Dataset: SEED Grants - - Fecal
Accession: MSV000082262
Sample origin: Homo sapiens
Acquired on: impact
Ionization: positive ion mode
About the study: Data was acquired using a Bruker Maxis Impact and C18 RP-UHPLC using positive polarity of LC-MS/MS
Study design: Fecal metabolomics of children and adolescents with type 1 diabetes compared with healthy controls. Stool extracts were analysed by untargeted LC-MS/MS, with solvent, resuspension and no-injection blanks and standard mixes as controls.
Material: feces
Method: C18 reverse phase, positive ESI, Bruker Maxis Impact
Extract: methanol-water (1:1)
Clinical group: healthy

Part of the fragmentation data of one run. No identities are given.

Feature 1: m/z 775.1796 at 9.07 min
133.087 31; 309.284 151; 310.289 36; 329.238 40; 337.107 36; 771.501 138; 771.995 142; 772.505 60; 773.517 50; 775.181 1000

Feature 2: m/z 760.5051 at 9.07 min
133.087 23; 307.224 22; 309.285 157; 310.288 31; 351.253 20; 373.267 24; 741.227 23; 757.532 30; 759.000 24; 760.505 1000

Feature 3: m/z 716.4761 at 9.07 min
306.285 165; 309.284 278; 409.275 110; 438.297 128; 447.302 112; 697.203 126; 697.449 151; 713.536 169; 714.495 107; 716.477 1000

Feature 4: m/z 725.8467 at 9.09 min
309.285 112; 438.299 37; 542.496 52; 666.497 49; 701.472 87; 701.802 112; 702.141 40; 708.206 42; 723.411 43; 725.845 1000

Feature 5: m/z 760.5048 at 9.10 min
309.282 240; 329.238 49; 337.110 56; 716.816 41; 724.485 59; 741.227 56; 757.517 61; 757.561 67; 758.547 37; 760.505 1000

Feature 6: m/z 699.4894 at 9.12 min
184.076 199; 226.955 36; 309.284 36; 696.465 24; 696.956 120; 697.205 142; 697.457 122; 697.703 76; 697.960 70; 699.488 1000

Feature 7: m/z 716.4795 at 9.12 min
306.282 76; 307.224 53; 309.284 147; 389.253 63; 438.289 59; 447.303 61; 467.319 75; 697.456 55; 713.508 65; 716.476 1000

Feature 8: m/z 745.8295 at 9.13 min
309.287 156; 725.515 288; 725.842 367; 726.178 204; 726.717 80; 726.971 116; 730.221 106; 730.475 84; 743.518 140; 745.830 1000

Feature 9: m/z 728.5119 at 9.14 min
668.512 28; 724.979 68; 725.511 572; 725.846 714; 726.181 505; 726.514 237; 726.722 32; 726.849 87; 726.978 29; 728.513 1000

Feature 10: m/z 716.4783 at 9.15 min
117.093 53; 175.135 46; 309.283 115; 380.251 47; 438.297 49; 447.302 50; 467.321 45; 496.340 54; 505.342 54; 716.480 1000

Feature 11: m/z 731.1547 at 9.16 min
728.512 1000; 729.014 856; 729.515 434; 731.156 43

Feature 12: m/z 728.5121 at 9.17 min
447.298 12; 724.980 22; 725.511 303; 725.845 377; 726.181 251; 726.513 137; 726.715 16; 726.849 60; 726.968 13; 728.512 1000
